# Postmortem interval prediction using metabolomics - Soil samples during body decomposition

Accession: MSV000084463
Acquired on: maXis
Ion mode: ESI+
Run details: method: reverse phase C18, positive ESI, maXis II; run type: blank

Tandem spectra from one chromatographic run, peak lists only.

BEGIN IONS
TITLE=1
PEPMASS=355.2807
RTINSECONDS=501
223.0501 90
230.7697 81
232.9876 100
235.1325 79
301.1604 48
331.2871 42
335.2701 67
350.3289 78
353.2572 60
END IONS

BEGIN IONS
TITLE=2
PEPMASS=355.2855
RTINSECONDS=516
171.0933 15
222.0555 30
240.0685 11
265.1691 20
284.1882 11
295.1399 16
339.1459 11
353.1645 12
353.1978 12
353.2680 11
355.2817 100
END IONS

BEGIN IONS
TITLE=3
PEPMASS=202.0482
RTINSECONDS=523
87.0344 28
126.0510 17
133.0709 19
162.0297 14
202.0480 100
END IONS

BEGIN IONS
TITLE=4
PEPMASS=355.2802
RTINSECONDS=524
131.0868 10
201.0416 8
222.0593 11
255.1769 4
331.2463 6
350.3016 13
353.0800 8
355.2762 100
END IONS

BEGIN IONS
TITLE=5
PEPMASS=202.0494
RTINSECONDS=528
87.0372 10
202.0473 100
END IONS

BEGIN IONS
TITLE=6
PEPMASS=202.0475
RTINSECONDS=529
87.0330 100
156.0446 82
END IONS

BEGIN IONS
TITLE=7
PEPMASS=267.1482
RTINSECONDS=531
153.1394 100
209.1439 47
231.0535 31
252.0954 40
261.9235 17
265.1337 41
END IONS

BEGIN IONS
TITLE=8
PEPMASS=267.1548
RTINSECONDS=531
106.0073 41
251.1651 100
END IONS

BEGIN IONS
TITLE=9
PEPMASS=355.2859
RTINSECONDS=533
222.0590 12
353.2086 15
355.2825 100
END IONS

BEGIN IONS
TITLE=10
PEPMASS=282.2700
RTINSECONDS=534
141.1265 34
143.1045 86
153.1618 38
161.1368 66
195.1840 39
217.1838 49
231.8766 68
245.2250 72
246.2261 76
247.1733 50
247.2097 67
247.2416 100
END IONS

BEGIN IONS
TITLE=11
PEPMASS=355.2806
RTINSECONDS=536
117.1360 12
141.0953 9
222.0694 5
235.0263 4
332.3036 8
353.2127 4
355.2824 100
END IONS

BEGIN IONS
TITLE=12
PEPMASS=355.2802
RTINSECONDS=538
167.1490 12
222.0623 9
229.1086 12
309.2186 10
353.1891 9
353.2417 8
355.2794 100
END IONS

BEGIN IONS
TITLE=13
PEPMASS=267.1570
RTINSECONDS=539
141.1552 37
207.0954 100
224.0724 68
226.0880 48
231.0555 82
249.1308 48
END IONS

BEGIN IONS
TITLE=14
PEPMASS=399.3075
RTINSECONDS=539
199.0640 14
235.1700 18
264.2657 4
303.0978 9
337.1024 39
338.1101 16
356.8035 9
397.0448 10
397.2693 22
397.2989 15
397.3819 14
399.3085 100
END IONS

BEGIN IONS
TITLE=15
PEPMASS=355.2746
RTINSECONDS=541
222.0335 17
338.3422 17
351.0999 4
352.7451 4
353.0745 16
353.2513 21
355.2793 100
END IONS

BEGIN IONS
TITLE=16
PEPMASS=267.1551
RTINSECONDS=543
107.0829 17
223.1368 12
223.2137 12
241.9476 3
247.2898 6
265.1219 10
267.1539 100
END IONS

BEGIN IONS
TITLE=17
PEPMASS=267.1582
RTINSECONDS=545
181.0843 12
250.1321 8
251.2321 17
267.1554 100
END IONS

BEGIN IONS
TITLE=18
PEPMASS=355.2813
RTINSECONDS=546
222.0306 17
294.1410 18
353.2003 8
355.2799 100
END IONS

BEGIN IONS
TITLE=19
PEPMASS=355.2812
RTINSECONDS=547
89.0552 7
107.0571 10
173.0175 13
243.0955 15
353.1031 6
353.2279 10
353.2707 8
355.2843 100
END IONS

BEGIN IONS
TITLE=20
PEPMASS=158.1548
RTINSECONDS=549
90.9741 12
95.0898 25
158.1516 100
END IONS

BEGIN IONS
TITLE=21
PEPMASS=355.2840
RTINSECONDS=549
222.0570 100
297.2390 58
353.1272 51
353.2740 66
END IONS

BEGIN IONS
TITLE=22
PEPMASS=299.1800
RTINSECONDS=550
141.1198 15
183.1339 24
279.2247 21
283.1760 25
297.2655 10
297.3003 18
299.1797 100
END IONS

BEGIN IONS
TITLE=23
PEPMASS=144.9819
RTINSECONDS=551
103.9507 9
121.9666 46
123.9597 9
131.9622 11
132.9686 9
140.0914 16
144.9808 100
END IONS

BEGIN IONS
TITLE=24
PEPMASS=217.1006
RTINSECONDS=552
143.0795 9
191.0811 11
194.9544 11
201.1106 12
217.1038 100
END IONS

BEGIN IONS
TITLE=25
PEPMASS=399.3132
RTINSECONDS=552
199.0886 45
334.3890 18
337.0970 100
337.7838 18
361.2627 22
397.2917 72
397.3463 43
END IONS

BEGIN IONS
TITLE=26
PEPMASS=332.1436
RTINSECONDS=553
149.0598 100
150.0363 12
151.0728 15
271.2570 10
END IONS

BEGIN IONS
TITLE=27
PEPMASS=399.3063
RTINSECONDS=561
253.0795 11
337.0096 15
337.0334 15
337.0995 6
339.0889 6
339.2964 19
397.2116 11
397.2886 9
399.3009 100
END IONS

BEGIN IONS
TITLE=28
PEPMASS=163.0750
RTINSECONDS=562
105.0409 16
163.0742 100
END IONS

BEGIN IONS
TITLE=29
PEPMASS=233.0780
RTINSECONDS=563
232.0578 13
232.0979 5
233.0141 9
233.0783 100
END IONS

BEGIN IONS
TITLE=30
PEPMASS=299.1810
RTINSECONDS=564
177.0860 16
178.9677 44
180.0250 42
203.0960 54
241.1630 31
244.1803 11
253.1778 100
258.0744 43
279.2304 47
281.2551 37
283.1440 48
END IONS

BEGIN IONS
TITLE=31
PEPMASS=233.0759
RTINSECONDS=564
215.1765 8
233.0740 100
END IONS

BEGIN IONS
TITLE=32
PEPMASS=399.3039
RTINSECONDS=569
156.0116 61
156.1157 22
204.0446 49
214.9762 100
234.0797 52
330.3448 61
355.1183 51
END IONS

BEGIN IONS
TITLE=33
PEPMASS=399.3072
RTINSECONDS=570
231.0617 9
337.1018 26
337.2132 5
338.0982 10
355.2051 6
399.3065 100
END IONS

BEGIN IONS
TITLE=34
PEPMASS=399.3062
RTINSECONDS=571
170.0392 7
173.2169 9
311.1735 8
323.1743 8
338.1178 8
339.1005 8
345.1702 7
367.2043 7
380.1804 5
399.3030 100
END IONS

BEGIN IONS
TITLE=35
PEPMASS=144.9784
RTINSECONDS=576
121.9656 40
144.9813 100
END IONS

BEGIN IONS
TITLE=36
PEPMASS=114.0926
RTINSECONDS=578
114.0238 18
114.0913 100
END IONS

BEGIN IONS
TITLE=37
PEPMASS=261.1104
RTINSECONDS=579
95.0840 5
139.0746 4
177.0909 4
183.0929 7
200.9775 4
261.1141 100
END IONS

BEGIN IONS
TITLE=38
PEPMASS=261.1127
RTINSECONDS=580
195.1071 9
227.1593 13
261.1093 100
END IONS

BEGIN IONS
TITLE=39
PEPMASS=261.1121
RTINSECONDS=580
207.3142 2
218.1309 9
219.1056 4
261.1099 100
END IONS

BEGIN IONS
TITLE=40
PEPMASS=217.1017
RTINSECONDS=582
153.1243 80
185.1167 100
END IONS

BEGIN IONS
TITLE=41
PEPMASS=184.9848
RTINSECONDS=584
84.0435 12
92.9447 8
114.9532 19
117.9762 9
118.9748 11
132.9619 14
133.9760 30
140.9968 8
142.0813 12
143.9124 8
143.9553 15
144.1118 12
161.9102 10
161.9436 6
161.9741 100
163.9289 9
163.9444 6
166.0806 7
167.1067 10
168.0931 11
179.9815 36
180.1998 5
180.9799 11
181.9704 26
END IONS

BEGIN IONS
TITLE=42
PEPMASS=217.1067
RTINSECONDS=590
216.0909 17
216.1186 19
217.0648 25
217.1009 100
END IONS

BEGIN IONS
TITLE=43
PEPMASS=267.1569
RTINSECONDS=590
81.0643 68
182.1227 100
184.1108 54
210.1793 83
END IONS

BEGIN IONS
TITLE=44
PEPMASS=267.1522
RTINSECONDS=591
95.0457 93
180.1056 75
209.2355 82
210.0813 100
224.0048 69
231.1765 91
240.1363 93
251.2007 82
END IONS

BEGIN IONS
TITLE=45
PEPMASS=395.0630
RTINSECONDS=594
93.0664 8
217.1266 16
226.9165 18
261.0976 12
337.0006 6
337.0461 13
337.0992 100
338.0480 4
338.0965 17
338.1171 36
377.3376 17
393.2868 18
END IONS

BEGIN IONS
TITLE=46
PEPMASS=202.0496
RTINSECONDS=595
200.9551 12
200.9758 12
201.1327 8
202.0440 100
202.1018 8
202.2365 3
END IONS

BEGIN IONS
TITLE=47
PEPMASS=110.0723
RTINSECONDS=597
83.9444 25
84.9430 16
87.0018 83
87.9990 100
97.0064 24
98.0123 23
99.0156 21
99.8727 32
100.0116 36
102.9527 34
110.0722 58
END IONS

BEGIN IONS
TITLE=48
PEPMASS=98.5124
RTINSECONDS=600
77.9997 75
86.9970 88
87.0041 100
END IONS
